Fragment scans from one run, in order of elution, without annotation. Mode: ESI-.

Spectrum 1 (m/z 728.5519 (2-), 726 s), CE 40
• 140.0103:43
• 196.0367:32
• 279.2327:677
• 280.2360:761
• 281.2392:356
• 447.3063:35
• 464.3156:33
• 465.3178:45
• 466.3186:34
• 728.5535:999

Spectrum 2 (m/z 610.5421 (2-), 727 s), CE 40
• 120.1049:110
• 128.2136:110
• 177.3308:111
• 188.7690:114
• 195.6422:131
• 197.1798:113
• 308.2966:194
• 325.2581:117
• 435.9172:135
• 564.5349:999

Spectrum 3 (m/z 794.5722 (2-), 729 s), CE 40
• 140.0100:71
• 196.0372:55
• 279.2322:99
• 281.8586:22
• 283.2641:507
• 331.2648:999
• 480.3082:67
• 726.5488:158
• 794.5717:949
• 1125.6711:30

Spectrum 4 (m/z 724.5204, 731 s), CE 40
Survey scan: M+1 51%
• 68.9316:62
• 68.9351:43
• 99.9244:45
• 115.9193:999
• 116.9263:36
• 158.9745:224
• 163.8486:26
• 331.1058:31

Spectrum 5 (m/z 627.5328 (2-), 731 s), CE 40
• 126.1454:799
• 147.6518:773
• 155.3877:751
• 174.5527:640
• 200.6689:701
• 247.0003:820
• 522.7609:819
• 585.1894:847
• 639.3456:858
• 768.1483:999

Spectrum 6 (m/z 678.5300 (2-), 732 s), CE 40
• 96.5934:41
• 112.9842:999
• 115.9197:39
• 128.4093:34
• 165.6504:37
• 205.3585:39
• 321.4137:37
• 335.1761:35
• 388.1348:35
• 626.2124:49

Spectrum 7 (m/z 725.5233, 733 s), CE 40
• 69.9621:40
• 91.0206:32
• 115.9193:999
• 116.9196:242
• 116.9272:49
• 158.9743:234
• 159.9757:82
• 356.2430:39

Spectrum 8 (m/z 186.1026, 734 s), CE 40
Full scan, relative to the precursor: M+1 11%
• 91.9228:19
• 115.9191:30
• 116.0126:19
• 116.9945:52
• 127.8882:30
• 142.8967:26
• 145.0760:49
• 166.9918:27
• 170.0716:186
• 186.1029:999

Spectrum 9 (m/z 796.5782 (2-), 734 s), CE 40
• 140.0101:92
• 168.0417:67
• 283.2637:235
• 284.2672:262
• 285.2703:108
• 331.2654:321
• 332.2676:488
• 333.2712:212
• 782.8451:52
• 796.5716:999

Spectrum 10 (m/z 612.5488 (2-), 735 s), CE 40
• 131.4828:73
• 152.8111:68
• 173.8290:74
• 308.2944:78
• 309.3002:119
• 566.5434:999
• 1034.0192:92

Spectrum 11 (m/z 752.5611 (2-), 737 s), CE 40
• 110.7737:40
• 140.0108:53
• 279.2322:443
• 303.2323:676
• 466.3302:145
• 499.9879:40
• 676.0114:46
• 752.5609:999
• 1373.3424:45
• 1423.1123:45

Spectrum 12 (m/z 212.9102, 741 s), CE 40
• 68.9941:40
• 112.9843:44
• 116.9945:50
• 118.9229:999
• 144.9895:46
• 152.9949:44
• 164.9957:60
• 173.0013:54
• 192.9899:130
• 212.9106:228

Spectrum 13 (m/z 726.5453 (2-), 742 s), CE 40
• 115.9194:75
• 116.9194:41
• 117.9176:26
• 140.0104:33
• 196.0371:28
• 279.2325:999
• 446.3076:41
• 464.3138:71
• 726.5461:590

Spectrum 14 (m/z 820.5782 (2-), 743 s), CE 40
• 140.0108:58
• 284.2463:62
• 311.2958:192
• 312.2985:285
• 313.3031:113
• 327.2332:185
• 328.2364:240
• 329.2409:120
• 331.2641:84
• 820.5797:999

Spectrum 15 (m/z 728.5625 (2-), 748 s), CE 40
• 140.0101:26
• 279.2325:999
• 280.2353:52
• 405.2794:25
• 448.3176:50
• 466.3295:75
• 728.5606:650
• 1185.9404:21

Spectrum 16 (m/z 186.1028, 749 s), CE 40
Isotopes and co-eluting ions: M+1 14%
• 92.9943:29
• 99.9242:121
• 115.9194:161
• 116.9943:51
• 127.8883:42
• 145.0758:63
• 158.8919:29
• 166.9921:30
• 170.0714:172
• 186.1028:999

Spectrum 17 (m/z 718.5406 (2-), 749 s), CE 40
• 140.0105:37
• 255.2331:999
• 283.2640:327
• 480.3100:26
• 718.5412:539

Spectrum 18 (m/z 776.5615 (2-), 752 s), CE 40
• 140.0099:76
• 196.0376:40
• 257.2271:48
• 301.2171:475
• 327.2354:38
• 329.2485:229
• 464.3148:32
• 492.3467:64
• 776.5621:999
• 1129.5090:41

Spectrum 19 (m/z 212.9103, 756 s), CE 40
• 68.9942:57
• 112.9846:65
• 116.9946:59
• 118.9229:999
• 144.9896:40
• 164.9956:43
• 172.9861:26
• 173.0016:33
• 192.9900:101
• 212.9105:253

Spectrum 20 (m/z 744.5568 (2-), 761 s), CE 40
• 118.9225:34
• 140.0103:54
• 168.0412:34
• 196.0367:58
• 255.2332:380
• 281.2480:891
• 283.2636:338
• 309.2796:683
• 744.5560:999
• 851.5136:33

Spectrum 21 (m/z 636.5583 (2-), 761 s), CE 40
• 115.9191:108
• 235.6974:79
• 290.5845:71
• 293.2856:91
• 336.3284:235
• 355.3114:76
• 374.4475:79
• 444.8803:82
• 590.5535:999
• 738.1718:75

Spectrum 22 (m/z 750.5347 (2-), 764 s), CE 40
• 115.9193:999
• 116.9271:31
• 158.9742:300
• 205.5067:33
• 248.4276:26
• 303.2326:89
• 605.9857:27
• 734.0123:34
• 1071.8137:33
• 1304.3129:30

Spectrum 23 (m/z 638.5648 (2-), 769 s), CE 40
• 96.6004:148
• 99.7032:69
• 103.0336:61
• 188.3567:65
• 216.6591:65
• 337.3306:92
• 382.8925:73
• 415.0066:65
• 592.5593:999
• 705.4606:72

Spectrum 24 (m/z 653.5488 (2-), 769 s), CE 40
• 92.9440:785
• 115.9196:909
• 118.2916:745
• 143.2629:739
• 233.8930:756
• 327.0023:779
• 602.0900:926
• 768.6840:788
• 879.2408:928
• 948.4302:999

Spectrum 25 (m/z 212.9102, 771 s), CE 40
• 68.9941:67
• 112.9840:36
• 116.9945:37
• 118.9229:999
• 144.9895:33
• 152.9947:26
• 164.9961:52
• 192.9895:100
• 193.0083:36
• 212.9102:243

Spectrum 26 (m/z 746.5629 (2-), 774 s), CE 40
• 140.0105:50
• 168.0419:48
• 255.2328:53
• 281.2486:634
• 282.2519:752
• 283.2592:392
• 284.2669:292
• 285.2696:78
• 310.2834:50
• 746.5596:999

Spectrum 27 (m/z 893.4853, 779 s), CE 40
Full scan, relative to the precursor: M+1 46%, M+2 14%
• 78.9574:999
• 196.0375:93
• 283.2655:77
• 507.8714:62
• 537.2311:112
• 539.2452:101
• 581.2176:126
• 583.2333:391
• 801.4789:165
• 819.5372:72

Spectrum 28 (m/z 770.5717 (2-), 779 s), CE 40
• 140.0103:35
• 168.0417:22
• 281.2483:453
• 309.2796:999
• 478.2939:40
• 770.5714:685

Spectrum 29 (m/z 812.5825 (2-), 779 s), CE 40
• 140.0098:37
• 196.0372:26
• 281.2484:218
• 283.2640:427
• 349.2758:999
• 480.3101:44
• 744.5582:217
• 786.1447:21
• 812.5820:629

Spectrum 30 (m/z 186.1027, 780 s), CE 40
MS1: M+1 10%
• 69.8920:29
• 92.9943:29
• 99.9244:38
• 115.9192:145
• 116.9943:37
• 145.0761:29
• 158.8918:37
• 170.0715:186
• 184.0435:20
• 186.1028:999

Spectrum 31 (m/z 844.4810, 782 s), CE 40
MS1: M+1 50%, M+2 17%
• 78.9575:999
• 99.9243:98
• 168.0423:183
• 179.8915:88
• 196.8934:134
• 281.2495:116
• 283.2625:133
• 784.4474:113
• 784.6401:487
• 844.4814:370

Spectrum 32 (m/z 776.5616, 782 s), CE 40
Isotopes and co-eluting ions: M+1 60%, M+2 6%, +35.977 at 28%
• 78.9574:447
• 115.9196:84
• 140.0105:168
• 196.0370:90
• 285.2600:138
• 327.2341:162
• 329.2490:999
• 464.3173:207
• 594.1071:91
• 776.5543:512

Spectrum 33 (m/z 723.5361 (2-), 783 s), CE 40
• 99.9244:73
• 115.9193:999
• 116.9271:47
• 158.9745:344
• 222.0617:29
• 222.4958:30
• 294.3926:33
• 462.0433:30
• 646.6572:38
• 849.2557:30

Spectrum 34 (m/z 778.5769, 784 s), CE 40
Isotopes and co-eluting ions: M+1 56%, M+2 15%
• 78.9574:567
• 140.0105:113
• 255.2336:196
• 257.2283:135
• 301.2176:999
• 329.2491:113
• 331.2618:65
• 359.2968:441
• 494.3623:168
• 778.5799:731

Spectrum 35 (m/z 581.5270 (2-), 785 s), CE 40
• 85.2141:301
• 88.1388:266
• 238.7917:360
• 266.5650:311
• 294.3629:352
• 297.2908:447
• 319.7926:335
• 535.5241:999

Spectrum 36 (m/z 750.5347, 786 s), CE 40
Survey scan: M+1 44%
• 99.9241:36
• 115.9194:999
• 116.0483:22
• 116.9272:23
• 158.9746:230
• 165.0736:22
• 224.0290:25
• 303.2350:82
• 352.6782:24
• 750.5376:31

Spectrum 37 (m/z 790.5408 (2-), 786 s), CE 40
• 140.0098:127
• 196.0367:113
• 255.2333:664
• 283.2658:706
• 327.2329:495
• 329.2488:999
• 460.3212:98
• 478.3286:147
• 480.3087:80
• 730.5770:663

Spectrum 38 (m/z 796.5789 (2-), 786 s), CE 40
• 140.0097:73
• 196.0360:49
• 303.2327:320
• 304.2360:428
• 305.2389:206
• 311.2956:275
• 312.2986:272
• 313.3020:154
• 509.3428:48
• 796.5781:999

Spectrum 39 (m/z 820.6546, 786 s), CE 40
• 78.9575:999
• 80.9616:113
• 168.0420:191
• 303.2329:267
• 311.2957:59
• 329.2502:105
• 337.3117:147
• 357.2806:67
• 759.6334:61
• 760.6342:576

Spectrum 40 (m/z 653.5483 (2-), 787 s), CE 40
• 131.1677:775
• 235.9252:821
• 282.3571:721
• 294.1582:679
• 391.8320:786
• 392.2791:767
• 725.9014:999

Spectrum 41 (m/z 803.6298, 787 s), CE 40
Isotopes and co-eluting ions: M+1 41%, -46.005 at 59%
• 78.9575:999
• 115.9192:267
• 116.9196:92
• 158.9739:114
• 168.0418:240
• 283.2409:75
• 327.2340:149
• 328.2380:182
• 663.4922:52
• 743.6112:644

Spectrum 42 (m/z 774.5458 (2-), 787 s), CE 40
• 196.0373:60
• 240.3523:52
• 267.2685:64
• 281.2502:60
• 283.2413:233
• 327.2333:699
• 446.3013:65
• 464.3167:203
• 774.5457:999
• 1466.8682:72

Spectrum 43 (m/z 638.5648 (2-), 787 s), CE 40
• 98.8270:197
• 106.7896:176
• 109.0066:166
• 111.8473:179
• 126.6034:189
• 164.2809:237
• 592.5646:999
• 644.9733:255
• 941.4937:245

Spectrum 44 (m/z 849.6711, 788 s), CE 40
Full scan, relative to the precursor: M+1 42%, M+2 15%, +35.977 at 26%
• 78.9575:999
• 168.0422:244
• 789.6521:677

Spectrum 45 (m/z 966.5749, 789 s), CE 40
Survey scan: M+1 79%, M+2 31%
• 78.9575:468
• 90.9221:366
• 90.9320:974
• 91.9298:715
• 93.9457:274
• 107.9250:337
• 149.9356:999
• 192.9283:346
• 193.9255:658
• 860.5527:224

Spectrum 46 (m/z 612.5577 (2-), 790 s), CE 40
• 96.6007:141
• 128.1941:77
• 172.0531:95
• 177.1573:77
• 308.2962:287
• 518.5356:98
• 566.5529:999
• 927.5855:93
• 975.1641:88
• 1176.7714:115

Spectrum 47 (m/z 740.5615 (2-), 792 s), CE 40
• 140.0107:22
• 196.0369:37
• 279.2326:999
• 460.3205:30
• 478.3307:60
• 740.5621:591

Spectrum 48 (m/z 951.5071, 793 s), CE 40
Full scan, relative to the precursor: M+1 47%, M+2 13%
• 78.9575:999
• 139.9065:73
• 187.8922:87
• 492.3457:115
• 493.3509:111
• 549.2627:72
• 551.2794:130
• 567.2737:207
• 595.2704:415
• 859.4992:189

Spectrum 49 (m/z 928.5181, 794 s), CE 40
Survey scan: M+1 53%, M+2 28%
• 78.9575:999
• 82.9933:104
• 99.9242:244
• 115.9187:182
• 179.8904:198
• 196.8942:340
• 504.0723:111
• 584.2838:233
• 701.0881:102
• 928.5170:403

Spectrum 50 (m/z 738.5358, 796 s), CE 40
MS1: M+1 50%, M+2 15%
• 99.9243:36
• 115.9193:999
• 158.9747:207

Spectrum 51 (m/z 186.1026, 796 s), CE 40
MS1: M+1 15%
• 73.9102:22
• 92.9938:24
• 99.9240:32
• 116.9945:65
• 142.8972:50
• 145.0758:81
• 158.8923:47
• 166.9919:30
• 170.0712:222
• 186.1029:999

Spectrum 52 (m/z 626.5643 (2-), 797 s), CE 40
• 322.3139:73
• 328.1576:50
• 338.3346:62
• 401.8818:48
• 445.6963:48
• 510.1286:54
• 548.5279:68
• 572.1531:59
• 579.5562:63
• 580.5597:999

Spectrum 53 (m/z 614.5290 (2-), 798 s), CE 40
• 87.7914:404
• 88.3337:416
• 100.0749:433
• 112.3887:445
• 115.9193:463
• 285.1111:535
• 455.7845:576
• 568.5568:999
• 715.2039:540
• 832.2407:568

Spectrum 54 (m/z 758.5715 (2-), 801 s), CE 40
• 140.0097:60
• 168.0424:36
• 255.2321:44
• 269.2480:116
• 281.2484:442
• 283.2640:350
• 295.2635:886
• 297.2776:84
• 309.2796:399
• 758.5741:999

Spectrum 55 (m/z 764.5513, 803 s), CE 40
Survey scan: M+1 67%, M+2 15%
• 99.9244:22
• 115.9193:999
• 116.9269:25
• 158.9744:237

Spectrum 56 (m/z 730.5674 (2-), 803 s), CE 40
• 140.0102:66
• 281.2481:555
• 282.2516:646
• 283.2551:291
• 284.2673:35
• 309.2784:112
• 310.2827:130
• 311.2861:84
• 466.3195:25
• 730.5687:999

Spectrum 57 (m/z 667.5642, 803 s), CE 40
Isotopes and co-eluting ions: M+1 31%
• 61.9868:999

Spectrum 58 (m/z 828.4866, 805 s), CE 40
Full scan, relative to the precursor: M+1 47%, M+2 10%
• 78.9575:999
• 99.9246:238
• 115.9191:212
• 179.8913:352
• 196.8939:384
• 267.2700:253
• 281.2486:411
• 327.2333:280
• 768.4478:439
• 828.4852:994

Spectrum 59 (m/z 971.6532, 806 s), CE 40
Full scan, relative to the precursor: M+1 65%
• 99.9242:24
• 115.9193:999
• 116.9270:31
• 158.9744:319

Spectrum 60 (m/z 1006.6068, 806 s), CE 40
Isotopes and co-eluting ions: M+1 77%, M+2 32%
• 78.9575:611
• 89.9240:251
• 90.9222:502
• 90.9320:999
• 91.9299:820
• 107.9249:310
• 149.9358:893
• 192.9277:228
• 193.9261:767
• 900.5776:269

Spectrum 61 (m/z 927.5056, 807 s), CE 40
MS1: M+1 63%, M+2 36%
• 78.9573:999
• 112.9842:260
• 295.3008:165
• 372.9377:163
• 567.2728:294
• 595.2683:590
• 625.8068:201
• 819.8140:202

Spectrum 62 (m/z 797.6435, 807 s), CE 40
• 78.9575:999
• 168.0421:186

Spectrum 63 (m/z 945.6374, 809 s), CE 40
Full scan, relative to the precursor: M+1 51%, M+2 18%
• 99.9243:30
• 115.9193:999
• 116.9272:29
• 158.9744:333

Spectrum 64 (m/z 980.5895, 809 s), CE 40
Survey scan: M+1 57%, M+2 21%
• 78.9574:567
• 90.9222:427
• 90.9320:999
• 91.9298:871
• 107.9248:366
• 109.9408:224
• 149.9357:876
• 192.9285:220
• 193.9261:641
• 874.5707:248

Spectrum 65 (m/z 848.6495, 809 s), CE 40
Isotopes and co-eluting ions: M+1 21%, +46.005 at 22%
• 61.9868:999
• 78.9576:121
• 168.0418:25
• 298.8940:20
• 771.6425:74
• 798.6642:31

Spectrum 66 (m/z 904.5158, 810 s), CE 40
• 67.1085:142
• 78.9574:311
• 116.9271:999
• 117.9270:380
• 136.5501:143
• 139.4543:158

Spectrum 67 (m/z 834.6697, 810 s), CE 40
• 78.9575:999
• 80.9617:122
• 168.0422:200
• 169.0461:43
• 255.2329:139
• 283.2642:977
• 311.2959:82
• 772.6452:47
• 773.6490:82
• 774.6328:742

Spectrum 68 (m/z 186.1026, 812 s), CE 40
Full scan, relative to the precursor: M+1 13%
• 53.0692:26
• 78.0843:26
• 116.9943:60
• 142.8969:38
• 145.0755:45
• 158.8917:51
• 166.9910:43
• 170.0714:201
• 186.1029:999

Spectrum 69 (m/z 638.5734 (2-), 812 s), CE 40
• 96.5932:138
• 197.9620:71
• 279.8672:64
• 336.3272:266
• 423.0377:68
• 578.9361:69
• 592.5667:999
• 1015.0489:71
• 1110.5444:96
• 1126.4185:76

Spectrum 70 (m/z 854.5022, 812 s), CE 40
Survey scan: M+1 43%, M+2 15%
• 78.9574:942
• 99.9244:348
• 114.9478:181
• 115.9196:191
• 141.9586:187
• 179.8914:243
• 196.8946:353
• 279.2329:278
• 794.4577:283
• 854.5054:999

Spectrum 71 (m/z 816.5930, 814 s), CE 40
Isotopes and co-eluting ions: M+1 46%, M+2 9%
• 59.0123:97
• 78.9575:433
• 115.9195:999
• 158.9745:369
• 283.2452:301
• 327.2333:886
• 355.9890:107
• 436.7602:97
• 506.3613:215
• 816.5948:477

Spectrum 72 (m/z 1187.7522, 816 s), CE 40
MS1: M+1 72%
• 96.9680:78
• 152.9947:999
• 279.2324:478
• 281.2474:181
• 415.2286:120
• 433.1801:32
• 433.2359:364
• 435.2523:34
• 697.4835:253
• 1187.7504:756

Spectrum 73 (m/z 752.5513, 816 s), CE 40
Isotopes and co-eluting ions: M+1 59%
• 99.9243:27
• 115.9193:999
• 116.9272:39
• 158.9744:253

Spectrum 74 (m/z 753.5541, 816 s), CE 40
• 99.9244:37
• 115.9193:999
• 116.9196:235
• 158.9744:218
• 159.9745:62

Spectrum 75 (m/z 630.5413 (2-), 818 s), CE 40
• 96.5936:999
• 114.6663:465
• 209.5640:401
• 244.6608:405
• 373.6212:422
• 461.0971:416
• 555.8951:429

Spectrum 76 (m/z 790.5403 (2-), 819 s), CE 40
• 142.1772:78
• 181.4098:77
• 255.2339:97
• 283.2655:563
• 327.2329:831
• 410.4135:81
• 480.3123:149
• 574.4236:80
• 730.5757:165
• 790.5444:999

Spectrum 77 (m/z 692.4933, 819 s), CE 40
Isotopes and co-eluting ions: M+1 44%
• 99.9241:57
• 115.9194:999
• 116.9271:62
• 258.7097:35
• 436.2538:116
• 529.5374:36
• 692.4974:97

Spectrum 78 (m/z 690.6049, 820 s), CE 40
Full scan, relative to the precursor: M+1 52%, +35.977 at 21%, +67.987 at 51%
• 156.0271:30
• 235.2079:83
• 261.2216:52
• 330.6824:27
• 347.3345:60
• 364.3591:39
• 365.3424:43
• 390.3770:300
• 406.3665:29
• 644.6008:999

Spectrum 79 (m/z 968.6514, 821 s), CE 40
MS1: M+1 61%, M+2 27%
• 115.9193:999
• 116.9273:27
• 158.9743:217
• 848.6111:20

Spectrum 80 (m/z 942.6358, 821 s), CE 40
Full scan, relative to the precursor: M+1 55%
• 99.9243:27
• 115.9193:999
• 116.9274:31
• 158.9744:267

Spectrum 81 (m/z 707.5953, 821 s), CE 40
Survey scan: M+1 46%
• 61.9868:999

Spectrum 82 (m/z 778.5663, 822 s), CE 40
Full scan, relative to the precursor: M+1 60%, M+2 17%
• 99.9242:28
• 115.9194:999
• 116.9272:26
• 158.9744:235

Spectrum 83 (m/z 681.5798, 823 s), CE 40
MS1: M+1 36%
• 61.9868:999

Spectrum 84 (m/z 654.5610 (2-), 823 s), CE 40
• 97.7615:443
• 152.4720:451
• 302.2338:429
• 439.8032:445
• 513.5254:508
• 654.5690:999
• 791.6616:496
• 807.2458:495

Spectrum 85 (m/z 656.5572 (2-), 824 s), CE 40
• 137.7716:999
• 213.5214:787
• 305.9980:891
• 405.0529:785
• 523.3670:995
• 819.7825:927
• 1094.2776:915

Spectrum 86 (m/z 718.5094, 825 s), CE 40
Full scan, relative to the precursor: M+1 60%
• 93.9247:78
• 94.8943:80
• 111.0880:72
• 115.9194:999
• 322.9132:72
• 399.3901:75
• 433.3959:83
• 464.2877:99
• 716.1113:95

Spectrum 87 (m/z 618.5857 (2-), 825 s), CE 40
• 235.2068:109
• 261.2222:66
• 321.3164:146
• 338.3434:83
• 339.3270:60
• 364.3601:489
• 380.3546:48
• 570.5632:56
• 588.5732:68
• 618.5844:999

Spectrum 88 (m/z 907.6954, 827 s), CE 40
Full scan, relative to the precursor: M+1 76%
• 126.0547:324
• 145.0976:123
• 154.0502:142
• 166.0503:115
• 220.0973:97
• 252.2932:93
• 565.6056:108
• 780.6337:170
• 863.7060:238
• 907.6954:999

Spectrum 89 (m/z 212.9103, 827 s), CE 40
• 68.9943:74
• 112.9840:48
• 116.9946:55
• 118.9229:999
• 144.9891:96
• 164.9959:64
• 172.9860:46
• 173.0013:65
• 192.9899:173
• 212.9104:231

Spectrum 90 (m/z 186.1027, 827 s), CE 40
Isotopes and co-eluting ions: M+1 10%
• 70.0580:23
• 87.0532:23
• 115.8595:22
• 116.9944:39
• 125.0960:35
• 142.8969:47
• 158.8916:25
• 166.9915:46
• 170.0715:193
• 186.1029:999

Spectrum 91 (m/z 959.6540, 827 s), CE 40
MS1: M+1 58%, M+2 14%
• 99.9243:21
• 115.9193:999
• 116.9272:31
• 158.9745:291

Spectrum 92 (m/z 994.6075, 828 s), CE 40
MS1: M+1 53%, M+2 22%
• 78.9575:594
• 90.9222:440
• 90.9320:999
• 91.9299:872
• 107.9248:305
• 109.9404:200
• 149.9359:904
• 192.9285:299
• 193.9259:599
• 888.5871:326

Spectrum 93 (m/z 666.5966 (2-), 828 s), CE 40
• 293.9961:53
• 322.3198:57
• 364.3588:65
• 365.3654:156
• 366.3652:78
• 618.5851:63
• 620.5899:999
• 668.6711:53
• 1110.7341:56
• 1286.7588:61

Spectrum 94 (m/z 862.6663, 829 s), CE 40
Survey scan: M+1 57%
• 61.9868:999
• 78.9574:89
• 310.2832:25
• 547.3712:23
• 680.4481:24
• 785.6614:90
• 862.6678:44

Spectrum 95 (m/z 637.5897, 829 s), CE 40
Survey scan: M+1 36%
• 92.0709:676
• 167.1459:538
• 418.8213:614
• 461.4365:644
• 591.5893:999
• 637.5834:618

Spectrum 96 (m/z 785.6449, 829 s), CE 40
• 78.9575:999
• 168.0422:187
• 785.6561:435

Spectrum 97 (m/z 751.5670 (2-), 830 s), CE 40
• 115.9193:999
• 116.9274:42
• 128.8246:24
• 158.9743:328
• 171.4072:31
• 171.7035:24
• 409.0068:27
• 602.0923:34
• 911.8801:31

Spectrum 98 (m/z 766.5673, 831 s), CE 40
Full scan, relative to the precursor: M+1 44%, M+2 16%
• 99.9241:52
• 115.9194:999
• 116.9271:38
• 158.9747:201
• 198.2113:39
• 220.0935:33
• 303.2332:61
• 418.8213:35
• 491.1198:36
• 649.2374:39

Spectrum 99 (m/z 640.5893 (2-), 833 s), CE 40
• 96.1561:170
• 99.4778:158
• 272.1430:173
• 279.0355:162
• 317.6000:174
• 336.3297:227
• 396.8191:160
• 572.6354:176
• 594.5869:999
• 1233.3687:187

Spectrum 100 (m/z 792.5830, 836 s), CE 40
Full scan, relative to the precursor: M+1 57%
• 99.9243:31
• 115.9194:999
• 116.9273:22
• 158.9743:227
• 159.0987:23
• 164.1636:21
• 189.8873:21
• 220.8534:22
• 255.2336:29
• 408.9143:23

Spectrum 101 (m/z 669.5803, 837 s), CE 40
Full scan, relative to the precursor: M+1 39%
• 61.9868:999

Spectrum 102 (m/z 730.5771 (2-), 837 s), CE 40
• 140.0108:51
• 196.0373:36
• 255.2332:521
• 267.2690:23
• 283.2641:999
• 311.2955:30
• 446.3026:25
• 464.3156:45
• 492.3432:28
• 730.5778:774

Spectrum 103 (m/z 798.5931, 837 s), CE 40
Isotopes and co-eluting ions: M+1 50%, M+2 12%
• 78.9576:30
• 99.9246:31
• 115.9194:999
• 116.9268:29
• 158.9744:238
• 279.2357:34
• 283.2634:33
• 320.3597:30
• 524.3414:26
• 730.5837:28

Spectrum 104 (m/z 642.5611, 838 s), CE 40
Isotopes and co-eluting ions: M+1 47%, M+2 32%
• 52.3236:522
• 61.9447:543
• 69.1234:508
• 96.6006:999
• 239.2554:528
• 242.9848:508

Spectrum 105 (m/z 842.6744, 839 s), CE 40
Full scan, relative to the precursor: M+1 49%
• 59.0123:225
• 71.0124:306
• 89.0229:313
• 101.0229:232
• 113.0233:99
• 119.0335:143
• 161.0440:98
• 378.3751:135
• 634.6135:580
• 796.6697:999

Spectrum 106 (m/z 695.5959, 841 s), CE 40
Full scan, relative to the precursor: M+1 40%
• 61.9868:999
• 115.9195:83
• 158.9752:20

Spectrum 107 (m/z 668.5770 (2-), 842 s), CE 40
• 109.3205:732
• 131.9389:779
• 139.1622:803
• 372.0991:782
• 621.4866:993
• 702.9421:796
• 759.8735:999
• 1164.5238:987
• 1276.5240:936
• 1319.1969:994

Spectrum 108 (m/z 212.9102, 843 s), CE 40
• 68.9941:67
• 112.9842:27
• 116.9947:34
• 118.9229:999
• 144.9895:45
• 152.9949:29
• 164.9960:49
• 173.0013:25
• 192.9899:129
• 212.9106:227

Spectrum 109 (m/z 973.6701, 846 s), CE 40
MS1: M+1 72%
• 99.9242:31
• 115.9193:999
• 116.9272:29
• 158.9745:358

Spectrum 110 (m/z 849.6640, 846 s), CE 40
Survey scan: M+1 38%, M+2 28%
• 78.9575:999
• 168.0422:276
• 260.0439:28
• 300.8725:29
• 334.9577:26
• 675.3387:33
• 789.6801:50
• 799.6697:642
• 799.8037:42

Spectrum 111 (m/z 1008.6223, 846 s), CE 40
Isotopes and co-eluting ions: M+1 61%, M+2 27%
• 78.9575:686
• 90.9223:430
• 90.9320:999
• 91.9299:829
• 107.9248:309
• 109.9407:246
• 149.9355:706
• 192.9284:300
• 193.9262:688
• 902.5988:301

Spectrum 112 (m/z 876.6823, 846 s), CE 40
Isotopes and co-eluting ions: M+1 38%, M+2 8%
• 61.9868:999
• 78.9575:73
• 335.8081:23
• 399.0542:27
• 405.9596:21
• 533.4906:21
• 710.0432:20
• 710.1877:21
• 799.6750:70
• 876.6885:27

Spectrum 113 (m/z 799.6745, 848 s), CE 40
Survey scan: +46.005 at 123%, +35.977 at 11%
• 78.9575:999
• 168.0422:189
• 799.6718:534

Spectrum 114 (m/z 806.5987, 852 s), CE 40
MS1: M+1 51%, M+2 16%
• 99.9244:27
• 115.9194:999
• 116.9270:33
• 158.9745:241

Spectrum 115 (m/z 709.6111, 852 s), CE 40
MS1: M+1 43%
• 61.9868:999

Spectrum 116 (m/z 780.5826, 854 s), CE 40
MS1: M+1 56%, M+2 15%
• 99.9242:29
• 115.9194:999
• 116.9272:29
• 158.9745:236

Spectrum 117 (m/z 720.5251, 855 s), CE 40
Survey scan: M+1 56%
• 98.9474:34
• 99.9246:62
• 115.9194:999
• 116.9271:54
• 464.2835:137
• 672.5050:49
• 702.5150:31
• 720.5260:109

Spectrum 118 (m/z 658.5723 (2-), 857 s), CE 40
• 98.1766:719
• 101.3061:728
• 842.5740:824
• 1285.0663:999

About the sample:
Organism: Mus musculus
Mass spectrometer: Thermo Q Exactive Plus Orbitrap
Method: negative ion mode, reversed phase C18
Time: 3 days post-surgery
Genotype: Fgf21 floxed control (wild type)
Material: heart
Treatment: sham surgery (control)
Sample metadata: surgery: Sham
Dataset: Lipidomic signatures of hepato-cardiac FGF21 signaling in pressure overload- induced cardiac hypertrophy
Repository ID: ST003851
